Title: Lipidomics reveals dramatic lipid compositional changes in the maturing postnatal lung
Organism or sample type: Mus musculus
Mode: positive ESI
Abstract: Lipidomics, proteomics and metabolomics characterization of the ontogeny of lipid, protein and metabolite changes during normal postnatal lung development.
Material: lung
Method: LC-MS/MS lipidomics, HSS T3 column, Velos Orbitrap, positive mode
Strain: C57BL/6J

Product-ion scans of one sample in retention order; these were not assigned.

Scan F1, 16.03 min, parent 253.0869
138.1637 32, 178.1466 18, 193.1535 9, 195.0139 12, 196.1377 75, 207.2503 6, 211.0201 28, 217.0711 14, 235.1869 100, 236.1792 52

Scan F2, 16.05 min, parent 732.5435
183.9696 51, 441.3344 4, 547.2977 100, 629.2185 7, 714.4904 4, 715.4969 39

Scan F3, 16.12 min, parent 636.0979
172.0734 45, 576.0931 100, 577.0452 4, 618.1445 38, 619.1577 29

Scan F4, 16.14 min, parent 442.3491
227.0771 52, 239.1630 43, 270.2009 36, 271.1859 25, 319.3039 26, 363.2150 18, 383.2878 51, 397.2664 100, 424.3005 63, 425.3059 25

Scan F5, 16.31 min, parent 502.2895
361.2335 76, 441.2972 4, 443.2159 66, 444.0756 3, 484.2541 100, 485.2933 88, 485.9233 3

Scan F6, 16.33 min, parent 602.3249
483.2013 4, 494.3447 8, 502.9397 100, 504.1019 4, 528.2282 4, 542.3961 72, 543.3116 6, 544.3561 5, 584.3532 13, 585.3190 5

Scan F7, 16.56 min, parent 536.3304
104.1064 37, 149.0437 12, 184.0719 100, 281.0490 16, 299.0594 32, 344.9737 4, 359.0259 5, 415.0338 16, 518.3199 10, 536.3309 36

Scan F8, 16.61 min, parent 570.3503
184.0088 78, 552.3328 100, 553.4153 45

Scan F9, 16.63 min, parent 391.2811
71.0966 10, 113.0626 36, 148.9291 100, 167.0160 23, 261.0070 26, 279.0574 93, 332.1646 4, 333.2182 3, 373.2569 11, 374.3721 7

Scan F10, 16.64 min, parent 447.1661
141.0930 45, 271.2351 22, 289.1000 67, 307.1395 31, 335.0646 86, 389.1686 61, 391.1000 100, 429.1419 22, 430.1564 16, 431.0562 88

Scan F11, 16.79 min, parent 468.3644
145.1577 8, 184.0745 34, 247.2032 6, 391.4034 8, 405.2576 8, 408.1989 7, 409.2176 8, 423.3103 8, 450.3006 100, 451.3627 48

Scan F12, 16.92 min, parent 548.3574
184.0720 100, 185.0755 37, 186.0762 23, 530.3477 4, 548.3568 4

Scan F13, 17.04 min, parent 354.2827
103.0716 100, 175.0611 66, 295.1363 3, 336.2385 10, 337.1990 35

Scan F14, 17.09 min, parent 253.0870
138.0486 28, 178.1520 19, 194.2144 9, 195.1357 15, 196.0753 52, 207.1651 8, 211.0382 25, 217.1774 10, 235.1653 100, 236.1326 38

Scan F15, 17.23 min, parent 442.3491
183.9660 12, 239.2783 4, 242.0633 8, 271.0301 34, 383.2054 6, 397.2227 100, 424.2921 17, 425.3274 3

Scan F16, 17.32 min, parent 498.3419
104.1064 6, 184.0719 100, 185.0755 38, 186.0761 30

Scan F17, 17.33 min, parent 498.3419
183.9756 72, 185.0011 34, 185.9845 26, 478.2934 5, 480.3070 100

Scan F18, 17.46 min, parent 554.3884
413.3116 10, 491.3467 5, 494.4692 5, 496.3151 100, 497.1552 5, 498.3389 4, 509.3655 24, 524.0951 4, 536.4394 12, 537.4031 38

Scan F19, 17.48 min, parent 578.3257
184.0574 7, 321.9028 32, 462.3187 6, 518.2895 100, 519.3233 25, 520.4274 7, 526.8604 6, 535.0841 34, 560.3627 45, 561.2905 8

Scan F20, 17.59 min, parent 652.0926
142.9483 4, 170.9666 11, 184.1071 4, 496.3018 7, 497.3127 14, 549.1986 6, 633.6550 3, 634.9337 100, 635.6949 3

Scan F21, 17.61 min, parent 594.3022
240.1047 4, 475.1522 9, 478.2149 10, 520.4738 3, 534.3202 100, 535.2448 20, 536.3144 3, 551.2480 5, 576.4587 9, 577.3924 4

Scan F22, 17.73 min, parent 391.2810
113.0653 40, 148.9670 100, 166.9535 18, 260.9782 19, 279.0427 98, 334.2932 3, 345.3980 3, 373.2293 14, 374.2472 6

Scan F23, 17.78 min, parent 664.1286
518.3016 27, 552.3571 27, 561.1646 27, 604.1671 12, 605.3173 14, 607.5399 45, 608.4172 100, 620.6656 12, 645.8109 11, 646.6287 16

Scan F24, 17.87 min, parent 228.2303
142.1469 9, 168.0752 30, 169.0637 14, 170.1915 26, 182.1649 10, 186.1293 18, 192.1255 23, 193.1700 11, 210.1125 100, 210.9981 81

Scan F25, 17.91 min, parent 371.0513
194.9826 9, 241.1086 7, 259.1402 19, 295.0473 6, 311.1812 100, 312.1415 5, 329.0002 40, 330.1346 13, 353.0735 20, 355.1443 11

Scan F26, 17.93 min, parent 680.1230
184.0472 10, 316.9216 6, 424.0655 8, 518.3872 100, 577.1984 9, 619.4272 9, 620.2991 6, 636.2679 9, 662.5117 26, 663.4409 9

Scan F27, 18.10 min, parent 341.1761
85.0393 82, 110.8928 7, 179.2215 7, 239.1718 100, 263.2838 7, 281.1023 21, 282.0175 8, 285.1863 7, 323.2323 38, 324.2984 8

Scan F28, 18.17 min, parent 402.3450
85.0229 11, 86.0280 4, 239.2052 6, 240.1908 10, 241.1786 5, 341.2389 15, 342.2631 100, 343.2497 70

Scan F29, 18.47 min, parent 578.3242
184.0714 5, 240.1293 5, 321.9680 47, 488.2996 6, 518.3054 67, 519.3293 52, 560.2481 100, 561.3528 9, 568.8497 5, 569.9012 8

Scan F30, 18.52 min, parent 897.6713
341.2662 9, 342.2696 8, 343.2727 4, 400.3393 71, 401.3428 100, 402.3453 57

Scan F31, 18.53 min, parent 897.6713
400.3267 67, 401.3223 100, 402.3150 61, 496.4185 6, 497.3590 10, 498.3627 6

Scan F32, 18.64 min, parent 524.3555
104.1065 9, 184.0721 100, 185.0756 24, 186.0764 17, 524.3560 3

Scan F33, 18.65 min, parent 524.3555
184.0287 90, 185.0092 30, 185.9959 19, 478.2996 4, 496.3424 5, 504.4205 4, 506.3222 100, 507.0993 4

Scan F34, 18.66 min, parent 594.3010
183.9549 28, 475.3103 9, 478.3578 8, 534.2604 100, 535.1807 31, 576.4253 5

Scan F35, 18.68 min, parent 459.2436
146.8716 28, 313.2578 23, 314.1920 5, 335.2581 2, 403.2435 5, 415.1587 7, 430.0569 1, 441.3462 2, 442.2498 2, 459.2383 100

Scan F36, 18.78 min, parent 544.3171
95.0850 4, 104.1064 15, 121.1003 3, 146.9807 100, 184.0719 28, 339.2867 69, 485.2604 13

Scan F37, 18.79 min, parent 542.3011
104.1065 96, 184.0720 100, 237.2276 5, 299.1114 6, 312.1200 9, 312.9303 5, 356.1396 9, 426.1833 6, 483.2436 20, 542.3037 75

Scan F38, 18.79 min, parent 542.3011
184.0348 28, 401.3036 43, 483.3774 33, 484.1620 10, 490.2463 10, 491.7281 25, 507.4887 11, 513.5370 13, 524.3066 100, 525.2676 47

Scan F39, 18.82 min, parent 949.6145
478.4624 36, 496.4135 100, 550.3302 12, 611.3674 10, 772.6382 15, 817.5118 10, 825.5452 16, 846.4364 15, 891.5533 21, 913.5422 13

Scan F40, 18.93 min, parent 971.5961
400.3730 15, 459.2979 5, 496.3737 6, 518.3036 100, 910.5233 92, 911.4783 4, 941.3099 4, 953.7761 6

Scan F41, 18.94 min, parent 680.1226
104.1064 43, 124.9989 5, 184.0719 100, 185.0746 8, 215.0264 4, 313.2680 6, 343.9057 5, 361.1509 4, 429.8871 4, 459.2449 24

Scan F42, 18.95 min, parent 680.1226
184.0453 22, 367.8609 14, 478.3620 17, 496.3501 33, 518.3378 100, 577.2363 28, 620.5897 19, 661.9012 44, 662.6083 27, 663.3596 16

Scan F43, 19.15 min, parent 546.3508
184.0183 35, 487.2472 8, 528.3110 100, 529.3633 11

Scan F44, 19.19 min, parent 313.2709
83.1120 19, 85.1219 16, 95.0296 34, 97.0131 21, 109.1117 26, 123.0866 23, 137.1426 16, 239.1735 100, 257.2000 100, 295.2200 43

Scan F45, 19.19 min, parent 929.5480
313.2712 24, 433.2292 63, 476.2688 23, 513.1822 14, 531.1926 22, 556.2242 41, 569.2081 48, 587.2192 15, 807.4358 100, 825.4461 30

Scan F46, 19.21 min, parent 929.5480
415.1924 4, 433.2976 7, 476.2256 100, 477.0115 6, 807.4485 34, 868.4683 68, 886.5205 5, 911.4524 4

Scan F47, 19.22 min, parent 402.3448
85.1053 7, 240.2561 8, 241.1727 8, 341.3345 4, 342.2414 40, 343.2411 100, 344.2238 4, 366.3749 4, 384.3390 12, 402.3437 47

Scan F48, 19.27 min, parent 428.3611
266.2226 13, 269.2036 11, 270.1473 18, 285.2821 15, 318.9789 23, 341.0814 18, 368.2725 26, 369.3521 63, 410.3036 17, 428.3627 100

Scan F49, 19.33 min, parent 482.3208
169.9437 8, 313.2075 8, 339.2705 9, 340.2479 9, 341.2499 48, 437.3020 4, 464.2831 100, 465.3106 15

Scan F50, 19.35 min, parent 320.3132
89.0397 9, 107.1162 52, 152.0248 6, 249.1785 8, 258.3195 7, 260.2318 7, 264.2279 8, 275.1989 100, 302.1276 23, 303.1907 26

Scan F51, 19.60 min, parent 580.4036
104.1064 59, 184.0719 100, 245.1458 6, 258.1536 13, 307.1281 15, 437.1976 4

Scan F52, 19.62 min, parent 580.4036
184.0256 97, 258.1753 54, 307.1638 16, 426.3256 26, 439.3120 28, 520.3508 52, 521.3361 19, 522.4257 100, 558.2311 16, 562.4239 86

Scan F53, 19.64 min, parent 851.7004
104.1057 8, 184.0728 19, 411.3709 10, 426.3545 100, 445.2632 22, 491.2365 30, 509.2487 21, 668.5358 10, 790.5263 9, 792.5267 70

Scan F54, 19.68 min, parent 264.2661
95.1138 6, 109.1457 6, 163.1595 5, 164.1655 9, 166.0952 6, 178.0719 20, 204.1788 73, 222.0645 10, 246.2976 100, 247.1945 15

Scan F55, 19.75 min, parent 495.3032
104.1065 42, 184.0719 100, 478.3262 18

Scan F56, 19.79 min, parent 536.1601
149.0436 47, 167.0541 16, 176.9908 13, 184.0718 21, 195.0011 28, 281.0488 50, 299.0593 100, 344.9737 26, 359.0255 15, 415.0337 28

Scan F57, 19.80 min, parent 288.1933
106.0856 100, 139.1218 4, 177.0656 4, 178.0695 12, 227.1986 32, 231.1694 3, 270.2414 3

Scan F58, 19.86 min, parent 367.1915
227.1196 31, 255.2592 59, 265.2971 61, 283.1760 53, 296.3459 27, 297.3680 39, 307.1575 46, 311.2109 38, 349.3105 100, 350.2874 48

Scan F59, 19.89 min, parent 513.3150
185.0068 27, 367.3303 22, 453.1956 27, 454.1564 28, 455.2791 68, 468.2858 44, 471.2495 30, 482.4153 69, 495.3527 100, 496.3451 65

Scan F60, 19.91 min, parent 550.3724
104.1063 4, 184.0720 100, 185.0756 29, 186.0763 19, 532.3624 3, 550.3748 3

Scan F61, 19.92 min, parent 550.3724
184.0014 79, 184.9935 32, 186.0306 15, 221.0950 6, 369.1495 5, 530.5320 3, 532.3666 100, 533.1781 18

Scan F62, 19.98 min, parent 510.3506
184.0150 99, 283.1299 18, 369.2623 5, 437.3273 4, 465.2535 14, 492.3465 100, 493.3910 11

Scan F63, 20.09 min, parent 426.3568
157.0344 5, 241.0773 10, 247.1920 10, 255.0970 14, 265.2104 27, 269.1630 15, 283.1439 24, 297.1683 21, 311.1684 20, 367.2516 100

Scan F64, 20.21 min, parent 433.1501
215.1732 10, 223.1085 10, 271.1978 13, 279.0624 35, 320.9285 65, 322.8760 33, 326.7839 12, 335.1841 82, 377.0576 100, 415.3427 22

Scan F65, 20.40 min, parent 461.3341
289.2234 22, 307.2289 11, 401.1869 28, 405.2076 17, 419.1627 15, 425.4533 30, 426.3822 15, 443.3515 100, 444.3301 49, 445.2216 21

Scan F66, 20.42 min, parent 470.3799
144.9673 52, 249.2585 31, 267.2803 100, 273.3042 28, 407.1693 28, 410.2573 44, 411.3309 86, 425.3699 35, 452.3052 70, 453.2522 61

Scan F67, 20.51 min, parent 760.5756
183.9925 45, 309.1606 4, 503.1760 5, 547.2770 100, 575.4548 5, 675.4335 3, 742.4762 7, 743.4225 15

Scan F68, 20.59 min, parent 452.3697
273.2936 63, 283.1518 29, 291.3624 36, 297.2880 31, 323.1840 24, 389.3690 100, 393.2941 48, 407.1812 62, 434.2244 50, 435.3734 74

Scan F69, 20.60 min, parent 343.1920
195.1473 13, 240.1754 20, 243.0602 17, 269.2167 13, 282.7067 18, 284.1807 25, 285.2355 10, 298.2541 25, 325.1477 100, 326.2253 17

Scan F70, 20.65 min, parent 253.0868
138.0591 25, 139.0359 5, 178.0896 19, 194.1603 6, 195.0618 11, 196.0931 63, 210.9205 29, 217.2162 7, 235.1440 100, 236.1258 37

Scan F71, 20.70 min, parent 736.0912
172.0079 25, 183.9792 63, 184.9607 13, 349.1914 4, 676.0586 100, 718.0945 23, 719.1038 13

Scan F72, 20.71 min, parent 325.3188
192.9556 8, 211.1048 8, 251.2231 10, 265.2445 30, 267.1870 12, 280.1982 70, 283.1565 10, 289.2352 11, 307.1722 100, 308.2601 22

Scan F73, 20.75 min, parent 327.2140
98.9836 5, 174.9904 1, 327.2144 100

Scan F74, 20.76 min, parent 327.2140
174.9559 8, 227.1485 7, 250.9325 100, 253.2365 15, 267.1643 29, 291.2036 10, 295.1568 8, 309.1436 30, 310.2549 13, 327.2165 77

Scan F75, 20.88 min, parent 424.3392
137.0093 26, 295.0224 13, 350.2146 30, 361.2917 21, 365.2907 77, 378.2470 15, 379.2863 53, 382.0259 18, 406.2529 68, 407.3033 100

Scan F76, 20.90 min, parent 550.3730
104.1064 42, 105.1096 12, 124.9989 5, 184.0720 100, 185.0755 36, 186.0762 23, 532.3621 5

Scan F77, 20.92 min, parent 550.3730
183.9911 16, 185.0220 5, 185.9847 4, 369.1097 3, 530.3834 4, 532.3484 100, 533.2441 11

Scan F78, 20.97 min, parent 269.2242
156.9919 22, 171.0680 35, 185.0706 32, 187.1336 22, 199.0565 38, 201.0602 20, 213.0830 28, 227.1402 16, 237.0999 44, 251.1471 100

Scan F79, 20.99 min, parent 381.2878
204.1631 5, 205.1808 5, 247.1781 6, 269.1934 10, 270.1847 8, 271.2167 25, 287.2289 18, 288.1853 28, 289.2468 77, 363.2617 100

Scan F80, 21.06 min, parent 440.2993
266.2822 65, 267.2857 38, 268.2891 100, 284.2928 28, 285.2961 18, 286.2995 54, 365.2610 4, 366.2650 17, 422.2904 59, 440.3004 62

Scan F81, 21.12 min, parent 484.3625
104.1064 100, 105.1096 35, 106.1100 5, 124.9989 4, 184.0719 16, 185.0754 7, 186.0763 5, 423.2144 5, 484.3622 49

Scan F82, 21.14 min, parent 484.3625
104.0583 100, 105.0894 50, 344.1991 8, 421.3426 10, 423.2447 28, 424.2003 11, 426.3581 8, 439.3913 11, 466.2917 55, 467.3822 29

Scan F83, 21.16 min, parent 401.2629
85.1098 10, 239.2453 17, 257.2889 3, 283.2664 7, 327.2333 3, 341.2160 100, 342.3150 58, 343.2418 6, 365.3205 8, 383.3684 22

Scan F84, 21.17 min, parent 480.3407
104.0553 81, 124.9857 14, 180.9074 57, 183.9767 21, 239.9833 73, 339.2260 39, 417.2263 10, 421.2646 15, 435.2543 16, 462.2573 100

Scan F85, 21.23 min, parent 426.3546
157.0306 7, 241.1619 10, 247.1885 13, 255.0600 12, 265.2053 28, 269.1942 15, 283.1258 24, 297.1825 17, 311.2157 15, 367.1801 100

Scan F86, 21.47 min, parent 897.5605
184.0716 61, 284.2928 18, 330.9803 37, 460.2651 15, 522.2191 16, 540.2280 48, 553.2144 14, 558.2352 14, 571.2242 100, 811.4649 18

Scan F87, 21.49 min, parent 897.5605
417.3144 10, 460.2803 100, 583.3558 48, 614.1914 23, 712.6310 28, 805.6230 12, 836.6259 47, 854.5942 18, 867.2034 7, 879.5348 10

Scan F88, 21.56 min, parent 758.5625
184.0008 100, 281.0175 12, 281.9713 3, 429.0843 8, 478.2755 11, 502.9544 9, 697.3188 5, 698.3243 5, 699.4508 8, 740.4974 3

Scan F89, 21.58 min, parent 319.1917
150.9365 34, 207.2337 47, 221.2200 27, 245.2632 25, 259.0161 35, 262.2997 48, 276.2097 58, 277.0859 47, 301.2438 100, 302.0686 34

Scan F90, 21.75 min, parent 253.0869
59.0709 9, 138.0614 29, 178.1739 17, 193.1688 9, 194.8801 20, 196.1364 72, 211.0516 22, 221.1888 6, 235.1509 100, 236.1139 41

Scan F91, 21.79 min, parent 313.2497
187.1245 8, 201.1136 10, 211.1323 7, 213.1203 13, 215.1336 12, 239.2333 6, 253.2402 8, 281.2072 8, 295.1913 100, 296.0881 9

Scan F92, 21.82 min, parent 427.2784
269.1707 24, 270.2307 45, 309.2375 92, 318.8653 100, 341.0186 58, 368.2665 33, 369.3267 55, 383.2890 35, 410.2408 32, 411.2608 29

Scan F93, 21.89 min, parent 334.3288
168.0608 81, 217.0581 83, 222.8727 77, 229.0566 74, 290.7914 100, 326.0017 76

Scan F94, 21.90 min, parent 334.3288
89.1134 6, 97.0580 4, 107.0313 61, 167.0001 5, 262.1812 6, 277.1607 4, 289.2090 100, 290.3250 4, 316.3216 12, 317.2178 12

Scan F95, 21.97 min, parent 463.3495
292.2975 100, 310.3078 44, 390.2741 12, 446.2994 40

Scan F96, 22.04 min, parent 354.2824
103.0563 100, 175.0150 69, 266.8551 3, 336.0508 8, 337.1942 40

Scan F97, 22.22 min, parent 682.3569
337.0211 13, 393.0838 22, 469.1144 8, 525.1763 49, 526.1795 10, 581.2390 100, 582.2422 24, 637.3011 11, 638.3041 3

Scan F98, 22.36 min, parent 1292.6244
656.2003 12, 659.2115 8, 660.3903 9, 962.2322 8, 974.7230 100, 1009.3175 7, 1231.5793 5, 1248.5284 5, 1250.7152 15, 1283.7319 13

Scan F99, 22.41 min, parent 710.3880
546.3428 3, 548.3319 4, 607.2626 13, 637.2589 100, 638.1935 7, 664.5599 3, 692.3230 8, 693.3475 7

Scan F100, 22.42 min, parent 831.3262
183.9444 28, 194.9304 100, 593.4570 5, 659.3335 26, 683.3799 5, 743.8396 6, 771.5256 27, 772.6713 6, 813.6361 32, 814.2798 5
